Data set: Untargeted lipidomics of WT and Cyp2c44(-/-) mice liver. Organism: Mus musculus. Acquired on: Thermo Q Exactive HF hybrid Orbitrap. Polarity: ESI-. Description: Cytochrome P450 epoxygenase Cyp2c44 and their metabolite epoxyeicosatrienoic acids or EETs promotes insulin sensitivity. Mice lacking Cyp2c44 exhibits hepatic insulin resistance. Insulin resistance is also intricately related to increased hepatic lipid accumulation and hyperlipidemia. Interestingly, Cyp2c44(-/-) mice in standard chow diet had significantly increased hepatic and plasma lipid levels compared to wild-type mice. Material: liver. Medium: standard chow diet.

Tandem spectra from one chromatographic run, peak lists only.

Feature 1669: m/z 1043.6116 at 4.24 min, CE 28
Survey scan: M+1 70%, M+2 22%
ProductMz:
78.9587, 140.0122, 196.0383, 214.0493, 229.1960, 283.2436, 327.2336, 524.2789, 525.2823
rel_int:
4.51, 3.58, 12.22, 3.70, 2.47, 12.59, 21.96, 100.00, 9.36

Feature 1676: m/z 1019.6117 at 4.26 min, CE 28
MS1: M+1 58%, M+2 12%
ProductMz:
214.0488, 259.2432, 303.2338, 304.2377, 500.2792, 501.2820
rel_int:
6.39, 8.18, 92.53, 6.21, 100.00, 11.08

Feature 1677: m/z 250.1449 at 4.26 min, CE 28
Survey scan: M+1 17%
ProductMz:
63.9871, 250.1452
rel_int:
0.57, 100.00

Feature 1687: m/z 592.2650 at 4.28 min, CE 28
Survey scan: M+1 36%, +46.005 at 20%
ProductMz:
57.0350, 59.0141, 61.9882, 68.9948, 78.9588, 112.9860, 126.8530, 140.0124, 196.0383, 201.7921, 213.7498, 214.0488, 229.1965, 252.3120, 283.2440, 300.9557, 327.2340, 328.2373, 524.2793, 524.3710, 525.2841, 592.2603
rel_int:
2.44, 4.06, 6.93, 2.77, 11.43, 7.63, 2.57, 5.39, 29.08, 2.86, 10.88, 5.66, 4.43, 2.46, 15.80, 4.71, 30.35, 4.21, 100.00, 3.68, 5.65, 15.94

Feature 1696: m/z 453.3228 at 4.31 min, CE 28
ProductMz:
53.0038, 59.0142, 75.9879, 112.9855, 297.2445, 336.0412, 391.3202, 395.3166, 409.3166
rel_int:
38.54, 100.00, 41.29, 61.56, 47.93, 38.87, 48.13, 70.00, 42.34

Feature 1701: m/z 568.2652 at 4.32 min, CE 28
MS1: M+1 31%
ProductMz:
57.0348, 59.0141, 61.9880, 68.9949, 78.9586, 112.9860, 152.9967, 196.0383, 214.0490, 259.2433, 279.2336, 280.2371, 281.2401, 303.2337, 304.2377, 391.9861, 500.2786, 501.2871, 508.3214, 568.2625
rel_int:
4.71, 5.78, 5.03, 4.99, 5.34, 14.25, 4.10, 6.03, 7.59, 8.22, 3.57, 10.55, 6.81, 100.00, 7.14, 3.00, 72.80, 4.45, 4.13, 19.63

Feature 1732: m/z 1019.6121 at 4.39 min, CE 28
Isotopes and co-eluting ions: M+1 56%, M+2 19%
ProductMz:
214.0490, 279.2334, 280.2360, 476.2787, 477.2811
rel_int:
2.33, 100.00, 5.49, 62.65, 5.42

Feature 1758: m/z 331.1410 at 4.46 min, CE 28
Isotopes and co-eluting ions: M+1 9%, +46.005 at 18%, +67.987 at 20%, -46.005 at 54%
ProductMz:
57.0347, 87.0088, 97.0571, 99.0450, 112.9861, 115.8589, 215.9535, 215.9742, 248.2847, 285.1338, 331.1390
rel_int:
54.97, 100.00, 31.19, 64.84, 69.48, 33.17, 68.26, 48.09, 34.39, 49.48, 73.64

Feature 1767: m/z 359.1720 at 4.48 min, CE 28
ProductMz:
59.0141, 87.0090, 87.0449, 111.0453, 112.9860, 113.0612, 217.1559, 300.9632, 307.0806, 313.1650, 359.1679
rel_int:
84.77, 88.82, 33.40, 35.86, 51.95, 42.31, 54.54, 36.01, 29.98, 80.86, 100.00

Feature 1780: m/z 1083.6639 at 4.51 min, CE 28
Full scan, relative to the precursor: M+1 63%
ProductMz:
78.9586, 212.9453, 224.0695, 242.0802, 279.2334, 280.2370, 300.9621, 504.3101, 505.3173, 564.3311, 565.3353
rel_int:
2.16, 2.78, 9.87, 2.45, 100.00, 5.22, 2.54, 66.50, 5.34, 47.56, 5.14

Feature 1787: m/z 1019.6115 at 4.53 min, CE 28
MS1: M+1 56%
ProductMz:
78.9585, 140.0116, 196.0383, 214.0490, 259.2436, 303.2337, 304.2374, 500.2792, 501.2818, 1019.6152
rel_int:
3.83, 2.36, 12.95, 3.33, 5.55, 61.62, 4.50, 100.00, 9.97, 2.04

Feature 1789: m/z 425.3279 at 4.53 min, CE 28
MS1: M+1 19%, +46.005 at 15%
ProductMz:
57.0348, 59.0142, 73.0290, 83.0138, 87.0087, 112.9860, 137.1642, 192.1918, 216.2391, 216.2608, 300.9720, 351.2913, 363.3266, 376.3705, 407.3183, 425.3335
rel_int:
3.92, 9.54, 8.06, 5.20, 4.09, 4.85, 3.12, 3.46, 5.95, 5.93, 4.77, 7.31, 21.72, 3.35, 27.37, 100.00
